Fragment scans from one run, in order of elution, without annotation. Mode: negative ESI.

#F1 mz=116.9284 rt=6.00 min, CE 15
  99.9257 : 10000
  93.0716 : 6265
  57.9771 : 5781
  100.9258 : 4097
  78.0037 : 3469
  108.9075 : 3374
  68.9301 : 3132
  100.9302 : 2764
  116.9289 : 2651
  94.9078 : 2529

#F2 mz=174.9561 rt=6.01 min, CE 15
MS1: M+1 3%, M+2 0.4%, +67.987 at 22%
  160.8909 : 10000
  71.1945 : 7500
  51.7682 : 5356
  119.5006 : 5356

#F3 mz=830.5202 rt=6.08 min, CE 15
  283.2648 : 10000
  830.5078 : 6748
  771.6409 : 6567
  279.2348 : 5918
  255.2340 : 5020
  762.5059 : 4951
  281.2484 : 4873
  763.5158 : 4648
  770.5748 : 3989
  830.5246 : 3855

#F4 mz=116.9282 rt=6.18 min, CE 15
  99.9268 : 10000
  79.0361 : 9839
  116.9314 : 7290
  99.9227 : 5029

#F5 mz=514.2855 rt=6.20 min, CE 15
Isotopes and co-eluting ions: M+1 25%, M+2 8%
  514.2858 : 10000

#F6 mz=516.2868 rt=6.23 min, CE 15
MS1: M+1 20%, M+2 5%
  516.2877 : 10000
  124.0053 : 92

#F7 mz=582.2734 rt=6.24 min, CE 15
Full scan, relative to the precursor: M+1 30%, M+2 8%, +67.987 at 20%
  514.2863 : 10000
  515.2891 : 3130
  516.2872 : 996
  582.2737 : 370

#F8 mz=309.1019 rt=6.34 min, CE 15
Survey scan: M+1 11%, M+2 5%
  90.9855 : 10000
  178.9654 : 6978
  295.0566 : 5610
  309.1018 : 4275
  80.9649 : 3706
  127.1137 : 3120
  227.1290 : 2291
  92.9819 : 2155
  200.0697 : 1838
  63.9616 : 1581

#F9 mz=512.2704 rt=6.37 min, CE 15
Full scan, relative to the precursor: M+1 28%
  512.2696 : 10000
  124.0065 : 134
  339.1256 : 64
  447.6624 : 61
  106.9813 : 60

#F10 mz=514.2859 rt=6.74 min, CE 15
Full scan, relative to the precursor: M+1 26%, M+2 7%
  514.2856 : 10000
  124.0071 : 50

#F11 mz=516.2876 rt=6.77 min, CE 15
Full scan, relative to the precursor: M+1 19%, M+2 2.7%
  516.2876 : 10000
  324.0363 : 105
  171.1041 : 91
  497.2816 : 88

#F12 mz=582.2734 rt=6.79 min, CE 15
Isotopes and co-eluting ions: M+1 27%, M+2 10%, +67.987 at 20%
  514.2835 : 10000
  515.2880 : 4490
  516.2926 : 1196
  443.7195 : 868
  514.9015 : 692
  269.2482 : 679
  152.9979 : 654
  516.2744 : 654
  521.8179 : 629
  407.0478 : 591

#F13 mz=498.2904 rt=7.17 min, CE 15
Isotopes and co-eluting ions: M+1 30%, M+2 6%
  498.2906 : 10000
  124.0066 : 56

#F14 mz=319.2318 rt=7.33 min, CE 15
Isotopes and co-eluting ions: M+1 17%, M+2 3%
  319.2318 : 10000
  303.7563 : 160
  295.7693 : 139
  99.9260 : 132
  79.9564 : 115
  209.1545 : 94
  263.1657 : 90
  275.1261 : 90
  287.0857 : 87
  227.1851 : 83

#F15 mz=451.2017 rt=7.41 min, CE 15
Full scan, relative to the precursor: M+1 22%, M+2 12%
  407.2812 : 10000
  408.2809 : 731
  408.2895 : 570
  227.1265 : 447
  255.2326 : 414
  343.2621 : 414
  346.2881 : 340
  289.2132 : 307
  345.2765 : 291
  319.2314 : 287

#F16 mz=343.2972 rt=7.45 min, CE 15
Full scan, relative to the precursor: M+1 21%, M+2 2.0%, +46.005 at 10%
  154.0472 : 10000
  279.1312 : 10000
  135.0446 : 8570
  79.9575 : 8161
  302.1810 : 8161
  102.9328 : 7957
  231.1792 : 7344
  279.1552 : 6736
  135.0194 : 6328
  263.1402 : 6328

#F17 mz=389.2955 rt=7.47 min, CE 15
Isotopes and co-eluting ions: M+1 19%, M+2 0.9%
  321.2329 : 10000
  230.2294 : 9902
  321.2236 : 9800
  320.2397 : 9634
  255.2361 : 9097
  321.2070 : 8833
  183.0163 : 8296
  237.8928 : 8286
  303.3754 : 7227
  171.9443 : 6958

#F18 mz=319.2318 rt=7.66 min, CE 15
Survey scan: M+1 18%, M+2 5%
  319.2317 : 10000
  79.9576 : 471
  208.8864 : 206
  294.8809 : 130
  255.1351 : 114
  238.9899 : 95
  207.1766 : 89
  91.0673 : 89
  191.0740 : 85
  180.8929 : 82

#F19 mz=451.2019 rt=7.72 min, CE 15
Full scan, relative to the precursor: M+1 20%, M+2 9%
  451.2023 : 10000
  383.2235 : 1151
  80.9653 : 1126
  255.2325 : 1113
  312.0935 : 709
  315.2557 : 633
  407.3141 : 544
  117.0081 : 519
  409.2737 : 493
  224.8804 : 456

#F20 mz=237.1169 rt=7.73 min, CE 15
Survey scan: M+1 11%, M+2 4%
  237.1161 : 10000
  96.9592 : 4719
  133.0268 : 1796
  155.1430 : 1488
  167.0488 : 1488
  195.1351 : 1437
  144.0057 : 1129
  151.0758 : 1026
  162.8930 : 923
  96.9702 : 718

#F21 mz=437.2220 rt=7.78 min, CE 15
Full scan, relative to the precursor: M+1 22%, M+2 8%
  437.2215 : 10000
  80.9647 : 829
  227.1292 : 296
  152.9959 : 251
  307.0868 : 168
  78.9603 : 106
  305.2129 : 77
  381.2325 : 72
  333.3159 : 69
  434.4573 : 60

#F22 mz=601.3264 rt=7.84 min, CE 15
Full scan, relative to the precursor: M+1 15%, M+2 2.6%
  284.2673 : 10000
  601.3262 : 7908
  283.2645 : 5881
  152.9953 : 3414
  241.0124 : 3284
  285.2704 : 1793
  315.0485 : 1141
  316.0516 : 811
  242.0160 : 794
  153.9986 : 656

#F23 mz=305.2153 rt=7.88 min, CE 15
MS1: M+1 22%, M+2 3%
  305.2155 : 10000
  79.9576 : 506
  225.8689 : 235
  285.0850 : 153
  109.0653 : 127
  273.1750 : 97
  107.0875 : 93
  295.9314 : 90
  251.8407 : 86
  229.2883 : 82

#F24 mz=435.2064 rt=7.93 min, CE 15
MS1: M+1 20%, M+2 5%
  435.2060 : 10000
  152.9954 : 8472
  80.9646 : 4456
  279.2304 : 2355
  132.9633 : 1682
  243.8504 : 1223
  239.0768 : 1101
  162.0182 : 978
  178.0991 : 948
  265.2505 : 948

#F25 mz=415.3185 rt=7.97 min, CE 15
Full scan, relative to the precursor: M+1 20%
  102.0561 : 10000
  311.3065 : 9224
  289.0523 : 5210
  311.3003 : 3711
  190.0866 : 3689
  266.2514 : 3279
  370.8371 : 2451
  325.3207 : 2338
  312.3114 : 2169
  121.1493 : 1943

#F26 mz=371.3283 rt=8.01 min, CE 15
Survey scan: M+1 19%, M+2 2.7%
  305.2155 : 10000
  171.9827 : 5264
  328.2623 : 4316
  64.9464 : 4106
  330.1674 : 3789
  298.1101 : 3579
  306.2187 : 2737
  221.1530 : 2632
  54.0433 : 2316
  115.9228 : 2316

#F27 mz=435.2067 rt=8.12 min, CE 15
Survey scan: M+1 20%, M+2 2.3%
  435.2074 : 10000
  80.9649 : 2279
  152.9967 : 1294
  259.8669 : 527
  272.1174 : 440
  227.1319 : 393
  237.9332 : 381
  244.8062 : 375
  199.9451 : 359
  355.2034 : 359

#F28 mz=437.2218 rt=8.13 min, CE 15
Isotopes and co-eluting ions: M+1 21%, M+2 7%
  437.2209 : 10000
  152.9963 : 3882
  409.8533 : 1790
  80.9650 : 1350
  307.0847 : 910
  112.0374 : 880
  182.8704 : 743
  281.8084 : 667
  110.9359 : 546
  202.1108 : 546

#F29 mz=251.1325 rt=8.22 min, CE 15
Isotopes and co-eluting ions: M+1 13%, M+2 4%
  218.8571 : 10000
  184.9061 : 7566
  195.0656 : 4596
  210.0439 : 4596
  251.1355 : 4448
  179.1768 : 4054
  185.1558 : 4054
  116.9290 : 3783

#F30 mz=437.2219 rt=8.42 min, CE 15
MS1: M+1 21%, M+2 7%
  437.2217 : 10000
  80.9647 : 1302
  152.9960 : 402
  227.1273 : 341
  100.9323 : 201
  160.9553 : 151
  120.0811 : 124
  241.2154 : 110
  388.1010 : 105
  184.1440 : 96

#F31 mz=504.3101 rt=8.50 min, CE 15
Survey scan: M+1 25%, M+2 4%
  279.2337 : 10000
  306.2531 : 9453
  283.2678 : 4075
  305.2463 : 3740
  437.2202 : 3674
  438.2263 : 2062
  307.2523 : 1892
  307.2595 : 1652
  504.3133 : 1638
  152.9973 : 1635

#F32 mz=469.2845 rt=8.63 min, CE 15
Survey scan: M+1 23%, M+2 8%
  469.2847 : 10000
  96.9595 : 456
  205.1591 : 269
  457.2510 : 269
  457.2576 : 159
  98.9652 : 62
  443.2351 : 59
  435.2057 : 54

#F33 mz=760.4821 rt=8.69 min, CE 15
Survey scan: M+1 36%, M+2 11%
  265.1483 : 10000
  266.1518 : 1312
  760.4813 : 673
  267.1444 : 554
  255.2331 : 422
  283.2443 : 307
  327.2346 : 256

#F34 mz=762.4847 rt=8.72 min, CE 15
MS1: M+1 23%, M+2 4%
  255.2328 : 10000
  265.1479 : 9032
  303.2333 : 7292
  327.2321 : 6364
  283.2659 : 4481
  266.1530 : 3857
  283.2422 : 3222
  281.2493 : 2693
  267.1472 : 2200
  328.2367 : 1571

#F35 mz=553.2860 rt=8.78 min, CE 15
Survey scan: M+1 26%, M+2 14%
  265.1483 : 10000
  281.2480 : 1691
  553.2813 : 1228
  269.2473 : 1049
  266.1522 : 801
  270.2505 : 583
  553.2906 : 537
  282.2512 : 527
  506.3198 : 524
  494.3301 : 506

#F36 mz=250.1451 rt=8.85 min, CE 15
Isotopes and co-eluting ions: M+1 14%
  250.1429 : 10000
  205.1589 : 9014
  133.0306 : 3865
  237.0292 : 1970
  114.9356 : 1666
  169.8783 : 1439
  160.0127 : 1364

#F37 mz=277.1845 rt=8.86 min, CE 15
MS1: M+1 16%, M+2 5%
  277.1842 : 10000
  79.9556 : 446
  271.7298 : 175
  247.1319 : 147
  140.0786 : 100
  181.2311 : 91
  108.0208 : 85
  189.0935 : 81
  226.8069 : 75
  213.7824 : 72

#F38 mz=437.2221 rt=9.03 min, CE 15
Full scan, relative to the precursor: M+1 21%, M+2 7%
  437.2226 : 10000
  80.9647 : 860
  152.9959 : 221
  116.9263 : 121
  380.1663 : 67
  291.0973 : 66
  317.3865 : 62
  190.9285 : 61
  338.0528 : 61
  420.1100 : 58

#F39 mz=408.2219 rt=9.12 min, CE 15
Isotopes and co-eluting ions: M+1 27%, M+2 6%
  408.2218 : 10000
  152.9952 : 361
  306.9895 : 305
  406.2102 : 295
  79.9585 : 281
  116.9287 : 211
  96.9595 : 183
  101.9352 : 150
  106.9790 : 150
  201.0552 : 150

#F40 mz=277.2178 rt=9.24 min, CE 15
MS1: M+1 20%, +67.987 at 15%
  277.2175 : 10000
  79.9585 : 2343
  96.9602 : 1314
  230.1642 : 729
  59.0119 : 651
  183.0081 : 608
  71.0137 : 547
  68.9986 : 482
  268.2547 : 469
  146.0528 : 351

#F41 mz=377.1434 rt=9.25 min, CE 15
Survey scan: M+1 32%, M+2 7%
  116.9282 : 10000
  99.9244 : 4075
  377.1450 : 3391
  100.9343 : 3057
  311.1692 : 3052
  183.0120 : 2861
  133.0684 : 2668
  117.9284 : 2031
  311.1618 : 1729
  312.2558 : 1713

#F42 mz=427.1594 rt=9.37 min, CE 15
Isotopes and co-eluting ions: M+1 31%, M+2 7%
  116.9271 : 10000
  100.9333 : 5933
  427.1634 : 4006
  99.9269 : 2898
  391.1385 : 2056
  384.1190 : 1682
  323.0697 : 1589
  293.0393 : 1542
  249.0295 : 1401
  391.1213 : 1401

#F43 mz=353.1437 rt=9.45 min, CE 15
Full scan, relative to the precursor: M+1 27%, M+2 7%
  116.9283 : 10000
  353.1395 : 4666
  353.1467 : 3960
  99.9250 : 2231
  311.1679 : 1105
  117.9289 : 1072
  309.1567 : 1010
  335.1294 : 1009
  281.1566 : 743
  271.1188 : 733

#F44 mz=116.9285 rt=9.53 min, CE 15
  99.9254 : 10000
  116.9290 : 4121
  100.9258 : 2000
  101.9242 : 1240
  100.1389 : 760
  100.0106 : 720

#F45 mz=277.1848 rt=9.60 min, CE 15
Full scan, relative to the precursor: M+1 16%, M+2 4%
  277.1851 : 10000
  96.9595 : 227
  79.9567 : 218
  205.1637 : 202
  263.2387 : 182
  198.9475 : 151
  238.1155 : 146
  205.0084 : 141
  146.0772 : 126
  95.9494 : 111

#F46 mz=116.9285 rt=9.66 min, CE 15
  99.9255 : 10000
  116.9273 : 4929
  100.9194 : 2729
  100.9325 : 1896
  100.9268 : 1365

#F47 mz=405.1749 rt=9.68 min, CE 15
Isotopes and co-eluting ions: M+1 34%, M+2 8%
  405.1746 : 10000
  116.9289 : 4453
  387.1657 : 2080
  99.9245 : 1990
  83.9308 : 1591
  99.9288 : 1185
  369.1566 : 1052
  313.2574 : 1003
  176.1233 : 856
  207.8982 : 759

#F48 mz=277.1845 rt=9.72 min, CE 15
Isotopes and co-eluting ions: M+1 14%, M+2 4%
  277.1846 : 10000
  79.9579 : 558
  96.9599 : 172
  81.9527 : 121
  146.0828 : 112
  217.0387 : 94
  232.1358 : 89
  183.0428 : 80
  178.0287 : 78
  183.0119 : 71

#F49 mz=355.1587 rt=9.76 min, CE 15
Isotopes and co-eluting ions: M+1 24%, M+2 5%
  355.1581 : 10000
  116.9280 : 3308
  311.1693 : 2119
  99.9261 : 803
  312.1728 : 743
  183.0116 : 690
  293.1594 : 640
  100.9344 : 509
  117.9286 : 482
  313.2904 : 465

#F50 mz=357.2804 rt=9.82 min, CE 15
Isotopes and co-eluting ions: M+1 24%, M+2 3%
  311.1688 : 10000
  183.0134 : 7314
  313.1671 : 2866
  323.1777 : 1393
  183.0051 : 1364
  323.1685 : 1221
  237.2892 : 1168
  312.1713 : 911
  324.1694 : 887
  170.0047 : 765

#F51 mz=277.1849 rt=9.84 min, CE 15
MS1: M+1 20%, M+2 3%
  277.1844 : 10000
  79.9557 : 573
  96.9596 : 254
  154.0028 : 224
  255.1657 : 219
  187.1228 : 213
  233.1627 : 207
  77.0358 : 201
  72.0327 : 189
  141.0939 : 183

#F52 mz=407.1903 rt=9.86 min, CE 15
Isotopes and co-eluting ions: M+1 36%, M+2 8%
  407.1891 : 10000
  389.1788 : 7351
  391.2330 : 4296
  80.9626 : 4258
  284.0201 : 3913
  282.9355 : 3722
  255.2344 : 3342
  116.9279 : 3247
  197.0296 : 2960
  365.2280 : 2960

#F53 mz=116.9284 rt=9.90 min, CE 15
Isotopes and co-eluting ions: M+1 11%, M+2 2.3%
  99.9258 : 10000
  116.9301 : 5312
  110.0925 : 4348
  77.6276 : 3721
  73.4311 : 3438
  61.3495 : 2344
  91.4805 : 2344

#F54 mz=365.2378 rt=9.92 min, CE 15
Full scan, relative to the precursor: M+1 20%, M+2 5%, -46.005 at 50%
  365.2379 : 10000
  116.9282 : 3423
  100.9335 : 720
  325.1842 : 682
  96.9614 : 455
  307.1768 : 361
  212.1786 : 360
  84.9382 : 264
  96.9576 : 239
  84.9419 : 208

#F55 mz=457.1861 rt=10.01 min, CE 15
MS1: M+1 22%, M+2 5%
  457.1890 : 10000
  419.2112 : 3262
  421.2095 : 1720
  80.9648 : 1183
  420.2176 : 1101
  213.0616 : 798
  373.1910 : 605
  369.3101 : 573
  369.3010 : 542
  298.2822 : 523

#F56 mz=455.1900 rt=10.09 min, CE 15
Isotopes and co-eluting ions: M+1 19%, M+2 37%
  455.1897 : 10000
  419.2101 : 3613
  80.9651 : 1821
  420.2195 : 742
  390.6546 : 417
  419.9534 : 301
  139.1062 : 286
  60.0438 : 252
  82.9630 : 242
  235.2160 : 233

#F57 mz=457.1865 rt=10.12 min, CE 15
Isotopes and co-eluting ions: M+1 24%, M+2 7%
  457.1849 : 10000
  419.2130 : 2610
  80.9644 : 2354
  420.2133 : 2067
  420.2210 : 820
  373.1822 : 623
  421.2220 : 527
  262.2817 : 506
  421.2030 : 476
  82.9593 : 428

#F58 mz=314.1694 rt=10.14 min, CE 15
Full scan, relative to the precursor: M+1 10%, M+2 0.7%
  185.0086 : 10000
  314.1692 : 4150
  186.0121 : 1658
  185.0181 : 1548
  119.0497 : 1301
  184.0164 : 1226
  183.0121 : 911
  171.9997 : 510
  199.0231 : 502
  187.0131 : 477

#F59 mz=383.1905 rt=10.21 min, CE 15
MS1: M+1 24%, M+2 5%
  321.1902 : 10000
  311.1698 : 9282
  383.1867 : 8966
  323.7747 : 6906
  181.9622 : 6667
  321.2777 : 6427
  367.0245 : 5953
  123.0896 : 5675
  124.9716 : 4525
  183.0127 : 3810

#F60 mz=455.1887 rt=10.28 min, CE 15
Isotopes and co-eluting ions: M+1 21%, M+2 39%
  455.1880 : 10000
  419.2132 : 8467
  80.9649 : 2458
  420.2171 : 2235
  421.2074 : 845
  291.0924 : 218
  422.2096 : 174

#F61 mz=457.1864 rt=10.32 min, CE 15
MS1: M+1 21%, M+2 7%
  457.1878 : 10000
  419.2128 : 5254
  420.2160 : 3081
  421.2130 : 1740
  80.9660 : 728
  421.2286 : 370
  80.9621 : 344
  309.1758 : 341
  227.1286 : 287
  82.9602 : 251

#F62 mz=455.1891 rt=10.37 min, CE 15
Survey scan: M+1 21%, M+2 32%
  419.2115 : 10000
  455.1891 : 9995
  420.2153 : 2654
  80.9649 : 1951
  421.2193 : 382
  225.1146 : 291
  421.2072 : 288
  227.1302 : 218

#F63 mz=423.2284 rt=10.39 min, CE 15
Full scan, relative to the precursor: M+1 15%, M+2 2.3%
  423.2283 : 10000
  80.9649 : 1624
  82.9610 : 861
  81.9638 : 138
  292.0946 : 130
  421.2220 : 112
  228.1321 : 89
  214.7710 : 75
  227.1308 : 67
  184.1426 : 56

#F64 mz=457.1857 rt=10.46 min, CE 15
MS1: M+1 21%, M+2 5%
  457.1866 : 10000
  419.2113 : 5542
  420.2136 : 3064
  421.2108 : 2554
  80.9649 : 1108
  82.9606 : 471
  422.2133 : 235
  88.9697 : 135
  250.8923 : 130
  140.0472 : 128

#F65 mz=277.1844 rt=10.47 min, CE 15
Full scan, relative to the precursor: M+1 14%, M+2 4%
  277.1835 : 10000
  79.9564 : 709
  196.0195 : 229
  191.8433 : 163
  81.9526 : 144
  223.8170 : 112
  170.1846 : 107
  221.0592 : 98
  208.0757 : 79
  208.0512 : 70

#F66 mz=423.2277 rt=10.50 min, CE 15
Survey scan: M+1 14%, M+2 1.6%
  423.2273 : 10000
  80.9648 : 1396
  82.9605 : 775
  227.1273 : 218
  228.1324 : 98
  127.1125 : 67
  292.0965 : 57
  184.1421 : 56

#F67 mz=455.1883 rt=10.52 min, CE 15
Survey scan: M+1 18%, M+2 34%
  419.2113 : 10000
  455.1878 : 8560
  420.2151 : 2367
  80.9647 : 1614
  421.2062 : 349
  421.2180 : 334

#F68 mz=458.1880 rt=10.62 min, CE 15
  419.2111 : 10000
  420.2169 : 8682
  458.1942 : 6836
  421.2152 : 3752
  263.0851 : 1962
  422.2239 : 1327
  80.9636 : 1193
  422.2148 : 1083
  414.3159 : 895
  82.9606 : 845

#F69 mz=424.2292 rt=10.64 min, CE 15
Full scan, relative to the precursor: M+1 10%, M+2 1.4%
  424.2295 : 10000
  82.9606 : 2250
  80.9649 : 1198
  82.9691 : 368
  227.1292 : 276
  229.1340 : 201
  228.1320 : 155
  127.1126 : 144
  293.0867 : 128

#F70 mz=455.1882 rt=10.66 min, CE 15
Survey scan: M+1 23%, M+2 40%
  419.2111 : 10000
  455.1895 : 7578
  420.2172 : 2722
  80.9649 : 1193
  421.2078 : 645
  421.2219 : 461
  195.2343 : 370
  181.8932 : 320
  401.6541 : 308
  359.1649 : 270

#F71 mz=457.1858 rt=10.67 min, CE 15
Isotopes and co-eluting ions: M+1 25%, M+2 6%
  420.2121 : 10000
  419.2096 : 9561
  457.1865 : 6831
  421.2135 : 4573
  80.9655 : 4321
  396.8623 : 1310
  422.2049 : 1179
  82.9620 : 948
  373.2277 : 920
  172.8572 : 892

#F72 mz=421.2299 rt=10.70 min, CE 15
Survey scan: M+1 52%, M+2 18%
  421.2288 : 10000
  80.9650 : 1184
  227.1295 : 175
  291.0915 : 93

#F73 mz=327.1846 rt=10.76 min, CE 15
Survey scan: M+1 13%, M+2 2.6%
  327.1850 : 10000
  183.0118 : 5759
  184.0158 : 5582
  185.0085 : 4813
  119.0496 : 1422
  186.0121 : 914
  185.0192 : 792
  198.0315 : 629
  199.0233 : 606
  197.0264 : 325

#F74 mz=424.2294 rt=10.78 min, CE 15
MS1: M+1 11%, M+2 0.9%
  424.2305 : 10000
  82.9608 : 2854
  80.9648 : 1289
  82.9695 : 425
  227.1309 : 342
  228.1317 : 154
  293.0861 : 148
  127.1133 : 146

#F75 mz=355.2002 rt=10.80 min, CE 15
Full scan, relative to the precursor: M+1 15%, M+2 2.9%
  355.1992 : 10000
  96.9599 : 958
  98.9556 : 562
  122.9762 : 222
  95.9514 : 88
  168.9961 : 86
  98.9671 : 81
  123.9787 : 75
  341.2617 : 74

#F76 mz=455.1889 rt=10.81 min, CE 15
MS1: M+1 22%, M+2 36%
  455.1887 : 10000
  419.2111 : 8672
  420.2137 : 4126
  80.9654 : 2406
  421.2045 : 596
  421.2114 : 549
  420.0156 : 493
  390.1159 : 385
  421.0959 : 361
  134.0710 : 337

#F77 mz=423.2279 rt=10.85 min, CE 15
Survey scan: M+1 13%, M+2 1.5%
  423.2283 : 10000
  80.9649 : 1378
  82.9604 : 666
  227.1296 : 123
  82.9692 : 103
  228.1323 : 92
  81.9645 : 68
  293.0879 : 58

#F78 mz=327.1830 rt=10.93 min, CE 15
  327.1830 : 10000
  184.0152 : 8527
  185.0090 : 8447
  183.0131 : 6752
  120.0526 : 1909
  119.0505 : 1455
  225.0594 : 941
  186.0128 : 931
  123.0376 : 610
  93.0349 : 503

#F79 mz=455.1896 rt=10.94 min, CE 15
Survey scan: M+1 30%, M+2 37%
  455.1924 : 10000
  419.2135 : 7183
  420.2190 : 5254
  82.9603 : 1718
  129.0939 : 1498
  80.9636 : 1322
  172.0851 : 1278
  419.1770 : 1278
  51.0041 : 1013
  290.0756 : 925

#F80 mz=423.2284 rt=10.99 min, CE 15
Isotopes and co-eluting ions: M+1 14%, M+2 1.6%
  423.2285 : 10000
  80.9649 : 1636
  82.9606 : 667
  227.1311 : 236
  228.1331 : 188
  82.9687 : 122
  292.0936 : 106
  81.9643 : 103
  293.0853 : 100

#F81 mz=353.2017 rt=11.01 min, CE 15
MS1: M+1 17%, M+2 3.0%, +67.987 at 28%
  353.2032 : 10000
  96.9609 : 748
  185.0154 : 237
  228.1626 : 194
  79.9556 : 187
  192.9895 : 187
  183.0133 : 173
  228.8239 : 165
  237.1325 : 158
  267.0926 : 158

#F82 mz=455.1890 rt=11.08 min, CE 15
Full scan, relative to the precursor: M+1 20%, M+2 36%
  419.2120 : 10000
  455.1879 : 3560
  420.2205 : 1698
  420.2119 : 1177
  80.9645 : 928
  446.0574 : 607
  419.4659 : 475
  419.9544 : 442
  90.9861 : 431
  422.2031 : 375

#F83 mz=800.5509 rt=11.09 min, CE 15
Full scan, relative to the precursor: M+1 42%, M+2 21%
  277.2182 : 10000
  741.5297 : 9902
  740.5261 : 7939
  253.8529 : 4314
  278.2201 : 2598
  471.0301 : 2598
  253.2182 : 1666
  800.5447 : 1620
  714.8925 : 1617
  255.2324 : 1569

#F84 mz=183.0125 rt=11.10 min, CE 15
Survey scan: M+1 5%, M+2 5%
  183.0158 : 10000
  119.0512 : 3296
  149.8854 : 2520
  118.9861 : 2424
  120.0525 : 2036
  180.2165 : 1454

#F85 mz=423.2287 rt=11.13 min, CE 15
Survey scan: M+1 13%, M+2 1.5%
  423.2284 : 10000
  80.9648 : 1212
  82.9605 : 725
  228.1320 : 164
  227.1285 : 158
  81.9643 : 91
  291.0914 : 85
  292.0949 : 72
  293.0876 : 66
  84.0208 : 64

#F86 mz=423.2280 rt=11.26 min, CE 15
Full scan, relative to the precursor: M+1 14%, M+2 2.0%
  423.2285 : 10000
  80.9650 : 1249
  82.9608 : 617
  228.1308 : 150
  227.1283 : 130
  292.0971 : 119
  82.9694 : 96
  404.2040 : 74
  183.1400 : 67
  293.0851 : 67

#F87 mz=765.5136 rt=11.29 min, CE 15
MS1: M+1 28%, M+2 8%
  303.2330 : 10000
  255.2335 : 5753
  283.2654 : 3837
  329.2431 : 3580
  327.2343 : 3495
  765.5106 : 3264
  328.2343 : 2481
  480.3071 : 1882
  576.3263 : 1738
  304.2376 : 1560

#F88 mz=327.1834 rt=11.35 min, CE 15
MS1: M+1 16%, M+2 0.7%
  327.1826 : 10000
  183.0113 : 7902
  184.0145 : 5465
  185.0084 : 5324
  248.7503 : 2469
  120.0525 : 2450
  184.0203 : 2393
  254.1758 : 2110
  252.0726 : 2066
  211.2564 : 1976

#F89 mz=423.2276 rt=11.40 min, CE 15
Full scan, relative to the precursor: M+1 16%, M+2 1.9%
  423.2268 : 10000
  80.9646 : 1658
  82.9604 : 1034
  127.1116 : 153
  227.1298 : 153
  292.0907 : 153
  71.0124 : 138
  82.9698 : 134
  293.0919 : 133
  177.9801 : 127

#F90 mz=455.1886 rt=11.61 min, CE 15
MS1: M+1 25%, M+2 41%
  419.2116 : 10000
  420.2148 : 3003
  80.9647 : 949
  455.1893 : 620
  421.2043 : 407
  431.0731 : 351
  421.2182 : 260
  419.2908 : 251
  249.9322 : 232
  132.9221 : 213

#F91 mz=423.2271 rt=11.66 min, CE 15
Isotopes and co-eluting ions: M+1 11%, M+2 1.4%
  423.2322 : 10000
  80.9647 : 2255
  82.9599 : 1488
  278.9870 : 618
  293.0984 : 504
  290.8433 : 486
  338.2131 : 375
  61.0512 : 354
  221.9666 : 354
  372.9320 : 334

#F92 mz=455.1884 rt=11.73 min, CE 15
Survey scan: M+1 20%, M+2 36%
  419.2115 : 10000
  420.2169 : 2184
  455.1890 : 1417
  421.2055 : 363
  225.1140 : 303
  421.2163 : 233
  80.9659 : 233
  421.2267 : 210

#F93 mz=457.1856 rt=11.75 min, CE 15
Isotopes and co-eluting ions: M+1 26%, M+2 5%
  419.2103 : 10000
  420.2143 : 3928
  421.2083 : 2585
  457.1860 : 2148
  422.2097 : 1131
  80.9653 : 818
  440.8002 : 565
  421.2202 : 546
  230.8689 : 509
  298.9367 : 481

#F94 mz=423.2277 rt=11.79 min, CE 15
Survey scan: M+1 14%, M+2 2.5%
  423.2227 : 10000
  82.9613 : 1683
  385.0485 : 1154
  324.8370 : 1010
  133.0877 : 938
  229.1337 : 769
  257.1221 : 673
  162.9498 : 529
  383.9594 : 505
  108.9329 : 457

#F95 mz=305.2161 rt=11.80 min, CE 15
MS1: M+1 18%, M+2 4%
  305.2164 : 10000
  96.9602 : 1469
  112.1069 : 389
  63.0419 : 236
  256.1478 : 186
  82.9572 : 141
  113.0993 : 141
  251.3098 : 141
  145.9290 : 133
  80.9016 : 132

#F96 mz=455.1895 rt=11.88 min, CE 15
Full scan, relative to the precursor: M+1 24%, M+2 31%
  419.2142 : 10000
  420.2133 : 2432
  455.1845 : 772
  80.9655 : 738
  421.2101 : 730
  225.1145 : 349
  411.3735 : 222
  419.0136 : 214

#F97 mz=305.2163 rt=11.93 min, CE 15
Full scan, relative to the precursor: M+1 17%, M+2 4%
  305.2160 : 10000
  96.9588 : 548
  79.9583 : 477
  90.0989 : 320
  147.0299 : 306
  190.2326 : 271
  97.1125 : 249
  73.1036 : 204
  239.2375 : 192
  130.8452 : 171

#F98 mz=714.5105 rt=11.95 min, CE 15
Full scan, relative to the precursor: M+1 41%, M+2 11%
  279.2327 : 10000
  714.5093 : 6523
  255.2342 : 5039
  280.2366 : 3433
  671.4675 : 746
  256.2366 : 515
  537.2750 : 435
  452.2749 : 428
  649.2996 : 348
  281.2367 : 328

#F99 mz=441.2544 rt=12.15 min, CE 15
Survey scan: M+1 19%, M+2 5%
  441.2549 : 10000
  96.9593 : 594
  79.9583 : 479
  51.9940 : 186
  407.8247 : 166
  330.8784 : 146
  336.1082 : 115
  383.3904 : 107
  404.2743 : 103
  122.9783 : 91

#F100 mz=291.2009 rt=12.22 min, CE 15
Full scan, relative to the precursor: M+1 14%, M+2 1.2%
  291.1998 : 10000
  96.9595 : 1349
  79.9572 : 845
  96.9638 : 710
  158.0801 : 392
  247.1350 : 345
  271.8576 : 298

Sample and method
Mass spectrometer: Waters SYNAPT G2-S
